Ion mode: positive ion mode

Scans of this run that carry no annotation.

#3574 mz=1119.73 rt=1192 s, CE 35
894.92:100

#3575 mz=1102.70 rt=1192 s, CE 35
339.33:5 391.28:6 485.26:25 486.17:30 504.18:6 607.24:10 608.38:6 647.27:31 648.37:27 665.24:100 666.35:87 745.51:7 746.49:4 891.54:5 892.45:14 893.44:8 971.44:8 1043.38:10 1044.44:25 1074.67:5 1083.61:17 1084.61:39

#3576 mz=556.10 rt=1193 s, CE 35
162.11:16 336.20:1 409.39:10 410.02:100 434.86:2 527.20:1 543.76:2

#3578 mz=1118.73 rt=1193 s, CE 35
547.15:92 832.27:74 997.26:57 1013.51:94 1093.78:71 1100.66:100

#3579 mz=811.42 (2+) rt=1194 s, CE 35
666.19:9 666.85:4 680.18:45 680.92:19 722.75:12 723.56:5 727.97:6 736.76:100 737.40:29 788.41:21 789.11:6 793.23:9 794.12:7 801.94:6 994.43:4 1065.49:6 1066.54:8 1164.52:10 1165.52:16 1166.49:6 1221.75:4 1222.67:9

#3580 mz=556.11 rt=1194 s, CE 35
162.09:18 409.98:100 542.63:1

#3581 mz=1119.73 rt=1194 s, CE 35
529.38:18 551.56:36 609.67:7 791.80:10 977.19:11 988.55:26 991.99:25 1003.92:100 1013.49:32 1038.90:7 1061.74:29 1075.36:15 1091.43:52

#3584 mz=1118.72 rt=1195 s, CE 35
589.35:19 647.62:36 691.66:59 1073.34:100

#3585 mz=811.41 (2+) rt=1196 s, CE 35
666.16:11 667.01:4 680.20:55 680.92:14 722.75:10 723.56:4 728.51:3 736.70:100 737.53:29 788.25:14 788.91:7 793.62:10 794.51:5 802.01:4 995.47:4 1065.49:4 1066.45:7 1164.60:11 1165.59:13 1166.60:4 1221.59:4 1222.58:8

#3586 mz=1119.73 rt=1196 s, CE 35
453.49:75 891.43:74 909.00:46 942.71:75 963.25:35 990.39:64 1004.22:48 1048.32:49 1062.88:100 1079.55:29 1083.09:30 1091.47:67 1093.33:53

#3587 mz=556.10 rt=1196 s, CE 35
162.06:11 331.33:1 409.96:100 484.78:1 538.16:2 543.56:2

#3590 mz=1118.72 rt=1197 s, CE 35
547.31:53 607.10:100 689.81:85 794.20:88 896.27:88 920.27:88

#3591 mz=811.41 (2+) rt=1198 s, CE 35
308.19:3 666.25:13 680.11:46 680.97:16 722.34:5 723.07:12 727.81:4 736.73:100 737.53:19 788.24:11 788.84:6 793.18:5 793.97:4 802.13:5 995.49:3 1065.62:5 1066.54:4 1164.54:9 1165.56:14 1166.56:5 1221.62:4 1222.54:6

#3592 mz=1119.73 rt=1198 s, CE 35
487.11:17 522.71:15 607.62:30 742.81:12 795.47:11 877.47:47 920.97:100 938.10:41 1075.16:15

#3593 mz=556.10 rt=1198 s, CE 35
162.11:13 249.03:2 306.14:1 408.65:1 410.03:100 419.17:2 455.14:1 480.40:1 509.72:1 519.66:1 532.10:4 538.27:4 540.87:2 543.18:2

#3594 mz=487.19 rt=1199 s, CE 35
244.20:2 262.14:9 308.10:100 469.91:2

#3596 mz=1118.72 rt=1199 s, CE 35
471.39:39 522.27:64 714.50:64 768.08:14 957.24:26 1032.24:100 1052.51:33

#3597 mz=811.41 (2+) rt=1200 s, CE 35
666.16:24 679.80:47 680.49:65 681.47:6 722.61:25 723.41:6 727.77:8 736.29:86 736.91:100 737.59:33 788.10:34 788.95:11 793.64:16 802.14:8 994.46:8 1065.48:12 1066.45:5 1164.51:26 1165.56:20 1166.58:5 1221.42:9 1222.51:9

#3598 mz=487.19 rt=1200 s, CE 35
244.08:2 262.09:9 308.06:100 469.81:2

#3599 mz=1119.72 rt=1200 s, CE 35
662.20:85 731.54:7 939.59:7 958.52:18 972.60:100

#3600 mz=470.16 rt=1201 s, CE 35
162.18:9 211.08:9 230.14:8 283.89:19 297.56:8 301.49:8 302.19:20 306.28:7 308.08:100 319.79:9 324.13:8 341.14:15 350.11:85 370.67:17 389.84:15 394.37:8 409.08:21 426.25:23 451.73:27 452.39:70 454.87:21 461.12:14

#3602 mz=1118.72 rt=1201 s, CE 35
414.73:13 505.08:16 799.69:38 868.40:10 973.88:16 1097.36:100

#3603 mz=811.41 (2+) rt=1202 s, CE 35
456.31:2 666.26:13 680.23:46 680.97:16 722.87:12 727.93:4 736.67:100 737.45:27 788.20:14 788.90:7 793.66:8 802.06:6 994.56:3 995.50:4 1065.48:5 1066.41:5 1164.47:10 1165.55:18 1166.60:5 1221.46:5 1222.52:6 1223.74:3

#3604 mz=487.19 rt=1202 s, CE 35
244.11:2 262.10:9 308.18:100 469.91:1

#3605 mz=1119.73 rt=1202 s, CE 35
916.15:24 989.03:100

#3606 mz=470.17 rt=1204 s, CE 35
187.10:13 209.34:10 233.18:7 298.13:10 300.42:8 308.25:100 309.02:30 319.14:30 323.79:22 350.15:26 353.43:25 378.20:11 380.26:8 394.00:14 403.87:16 406.07:16 425.31:16 434.42:10 451.47:20 452.13:87 457.38:11 460.55:50

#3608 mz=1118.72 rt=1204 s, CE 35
609.56:33 662.98:30 909.66:16 955.53:38 956.30:17 971.84:100 1004.42:29 1082.17:16

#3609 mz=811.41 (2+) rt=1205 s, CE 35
666.17:22 666.96:7 680.16:81 681.02:14 722.73:19 728.10:7 736.27:51 736.88:100 737.60:23 788.19:33 788.89:9 793.26:11 794.12:11 801.89:6 994.43:6 1065.42:10 1066.48:10 1164.55:22 1165.59:22 1166.64:6 1221.58:9 1222.49:10

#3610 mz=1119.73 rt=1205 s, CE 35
555.25:34 927.46:70 987.43:100 1029.19:15 1041.43:44 1072.54:35 1077.77:87 1088.26:71 1091.33:46

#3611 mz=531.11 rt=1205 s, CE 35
162.06:4 207.20:2 252.39:1 292.23:1 369.19:5 401.94:1 409.47:6 410.11:100 438.28:1 445.29:1 450.02:2 513.02:3

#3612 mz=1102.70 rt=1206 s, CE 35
339.20:5 391.31:7 485.29:22 486.22:18 598.43:5 607.12:11 608.32:10 647.25:35 648.37:22 665.28:100 666.35:77 746.45:5 874.85:5 891.37:7 892.33:15 893.38:5 970.64:6 971.64:8 1043.36:14 1044.47:27 1083.59:21 1084.59:42

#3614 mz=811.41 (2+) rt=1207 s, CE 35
665.82:4 666.49:9 680.11:42 680.97:10 722.63:11 723.44:3 727.76:3 736.63:100 737.46:21 788.17:15 788.96:5 793.19:6 793.94:5 801.77:5 994.42:4 1065.48:6 1066.49:5 1164.52:14 1165.60:10 1166.60:3 1221.61:5 1222.62:5

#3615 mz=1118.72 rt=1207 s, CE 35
509.08:20 599.41:35 666.31:5 743.32:6 955.25:16 956.66:52 1042.86:7 1049.56:6 1061.40:56 1093.65:100

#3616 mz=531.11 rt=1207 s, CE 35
169.27:1 207.17:3 316.12:1 369.10:4 372.44:2 400.09:3 410.02:100 414.28:2 449.96:3 491.31:4 498.84:1 513.05:1 514.06:1

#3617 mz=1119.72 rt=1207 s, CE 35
362.35:60 672.37:26 956.92:28 1018.58:100 1055.39:64 1061.50:47 1064.98:96 1119.88:34

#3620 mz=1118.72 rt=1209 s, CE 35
747.23:36 791.50:97 955.42:100 956.22:69 957.46:57 990.64:20 1074.14:74

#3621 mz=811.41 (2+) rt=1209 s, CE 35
666.18:14 680.14:48 680.95:14 722.75:12 723.47:3 727.69:4 728.54:3 736.66:100 737.46:24 787.79:6 788.49:19 792.72:3 793.65:6 801.86:4 995.39:3 1065.49:6 1066.51:7 1164.49:11 1165.57:13 1166.57:4 1221.61:7 1222.53:6

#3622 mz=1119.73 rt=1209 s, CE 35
614.48:19 760.28:25 849.75:67 950.39:100 957.49:83 1039.66:57

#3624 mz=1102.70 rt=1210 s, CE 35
339.15:8 391.22:4 485.27:25 486.27:16 504.21:4 514.14:4 598.51:4 607.38:9 608.32:5 647.24:29 648.24:24 665.25:100 666.29:60 891.48:5 892.46:16 893.30:6 970.52:5 971.38:8 1043.35:14 1044.40:20 1083.75:20 1084.70:32

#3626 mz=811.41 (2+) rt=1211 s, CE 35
308.19:4 666.14:13 666.95:6 680.15:55 680.92:18 722.70:14 723.59:5 727.63:4 728.45:4 736.68:100 737.48:27 788.26:22 788.93:6 793.54:12 801.99:6 1065.51:5 1066.48:8 1164.57:10 1165.56:21 1166.48:6 1221.51:5 1222.62:8

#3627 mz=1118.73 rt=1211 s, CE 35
459.16:5 491.24:37 551.11:10 567.04:13 608.13:12 794.45:47 835.45:34 869.21:76 907.86:100 990.49:45 1049.23:29 1064.05:30

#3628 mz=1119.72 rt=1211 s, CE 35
727.69:47 1058.62:100

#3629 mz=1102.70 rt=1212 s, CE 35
339.16:6 485.32:24 486.29:17 487.26:4 504.18:4 607.29:11 608.33:6 632.37:6 647.33:22 648.35:25 665.29:100 666.38:71 891.43:9 892.49:14 893.42:4 971.53:7 989.53:4 1043.80:14 1044.59:16 1074.62:5 1083.67:17 1084.56:33

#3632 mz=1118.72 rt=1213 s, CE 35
445.16:28 488.54:36 520.34:13 593.08:47 627.76:27 762.49:19 849.45:14 920.41:22 1037.65:41 1055.65:29 1077.04:100 1101.67:62

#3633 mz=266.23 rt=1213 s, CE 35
138.15:3 147.04:3 166.06:8 167.16:4 174.14:6 192.14:2 196.95:1 202.10:52 203.07:1 209.02:1 211.48:3 221.38:4 222.01:4 223.07:5 225.00:5 230.11:3 238.04:100 239.03:2 243.12:3 248.06:7 249.18:4 250.83:51

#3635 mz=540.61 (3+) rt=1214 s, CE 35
366.22:21 378.28:23 386.41:20 396.18:24 419.30:100 424.34:51 425.33:22 444.38:12 478.55:22 489.28:74 493.78:17 505.62:84 509.21:35 512.46:24 522.16:28 523.10:82 535.23:22 571.32:17 658.24:44 681.38:26 736.54:93 897.45:13

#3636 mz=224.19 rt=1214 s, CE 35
124.15:7 152.12:3 153.28:6 154.17:11 162.16:3 166.46:5 177.33:4 180.98:7 182.42:14 183.11:17 190.04:4 193.13:4 196.24:17 196.96:17 198.92:3 201.09:4 206.07:12 207.15:57 208.12:100 209.57:4 210.23:4 214.77:4

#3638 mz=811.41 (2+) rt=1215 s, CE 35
538.29:3 666.16:11 679.80:23 680.52:30 722.65:9 728.08:5 736.68:100 737.54:16 788.17:16 789.09:5 792.90:4 793.63:9 794.45:4 801.68:5 994.41:4 1065.45:6 1066.47:4 1164.51:13 1165.56:10 1166.58:5 1221.59:5 1222.59:5

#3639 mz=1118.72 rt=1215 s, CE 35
362.67:36 609.36:23 610.18:31 618.06:40 894.22:34 948.39:100 957.39:35 1058.88:51

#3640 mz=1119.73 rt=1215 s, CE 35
521.37:43 731.63:23 849.50:63 976.04:80 1053.84:27 1055.38:39 1061.61:100 1063.91:59 1101.29:28

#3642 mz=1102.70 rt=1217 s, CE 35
339.22:12 391.21:5 485.32:27 486.25:13 487.37:7 504.30:7 505.38:5 607.26:8 608.35:6 647.25:22 648.27:23 665.27:93 666.30:100 891.80:4 892.46:9 893.37:10 971.64:8 988.72:4 1043.48:6 1044.53:26 1083.98:8 1084.66:43

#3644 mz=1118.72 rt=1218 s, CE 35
500.43:34 644.41:48 751.58:38 789.68:100 794.35:11 851.10:54 937.97:21 957.39:32

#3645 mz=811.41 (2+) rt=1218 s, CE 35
666.04:10 680.13:44 680.99:10 722.67:12 723.47:4 727.66:4 728.58:3 736.66:100 737.52:17 788.11:19 788.89:5 793.15:5 794.13:7 801.64:6 994.43:4 1065.44:5 1066.46:6 1164.53:12 1165.59:11 1166.54:3 1221.53:5 1222.55:5

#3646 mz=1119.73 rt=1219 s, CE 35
334.09:71 379.21:9 732.60:75 947.70:31 974.70:100 1082.49:8

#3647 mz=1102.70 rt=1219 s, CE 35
339.30:10 357.01:5 391.34:4 485.28:25 486.25:20 487.30:4 504.23:3 607.28:9 608.27:9 647.23:31 648.41:23 665.25:100 666.22:82 892.35:14 893.35:5 970.82:4 971.48:13 989.20:4 1043.33:8 1044.40:26 1083.53:10 1084.51:44

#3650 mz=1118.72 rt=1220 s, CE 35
501.12:44 666.28:28 794.51:30 881.43:32 962.29:32 1030.07:41 1067.10:100

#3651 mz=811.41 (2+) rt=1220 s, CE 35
666.13:14 679.80:21 680.59:34 722.69:13 723.60:5 728.05:5 736.64:100 737.59:18 788.17:24 788.90:4 793.19:9 794.00:7 801.74:7 994.48:4 995.46:4 1065.55:8 1066.55:4 1164.59:14 1165.57:10 1166.65:3 1221.48:5 1222.41:6

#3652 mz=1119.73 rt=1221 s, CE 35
484.67:16 651.64:11 806.87:28 1042.45:37 1058.54:71 1061.71:20 1076.78:4 1101.11:11 1102.86:100

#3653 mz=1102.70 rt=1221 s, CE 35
391.38:5 485.35:23 486.30:27 487.38:5 504.30:8 514.25:7 607.35:13 608.32:6 647.26:35 648.26:30 665.27:92 666.38:100 746.40:5 891.48:8 892.39:11 893.48:8 971.33:5 989.51:6 1043.33:8 1044.38:33 1083.82:16 1084.70:34

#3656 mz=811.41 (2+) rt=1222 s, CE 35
666.13:18 680.08:62 681.06:15 722.63:17 723.41:4 728.15:8 736.29:61 737.00:100 788.18:27 789.09:5 793.13:8 794.05:9 801.72:5 994.48:4 995.51:5 1065.51:7 1066.54:8 1164.56:18 1165.54:20 1166.51:6 1221.50:9 1222.52:8

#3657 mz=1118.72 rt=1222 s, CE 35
588.15:92 609.32:27 722.55:47 956.33:58 980.63:100 1080.14:76

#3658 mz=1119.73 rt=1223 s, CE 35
941.01:39 951.43:85 956.78:17 978.20:48 1015.40:52 1091.91:63 1100.75:100

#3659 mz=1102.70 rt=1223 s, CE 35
339.15:8 485.23:25 486.32:16 504.10:5 607.22:12 608.28:7 632.45:4 647.27:34 648.41:24 665.22:100 666.32:68 746.48:4 891.50:6 892.48:9 893.50:4 970.44:6 971.33:7 989.46:7 1043.45:7 1044.52:14 1083.63:21 1084.59:35
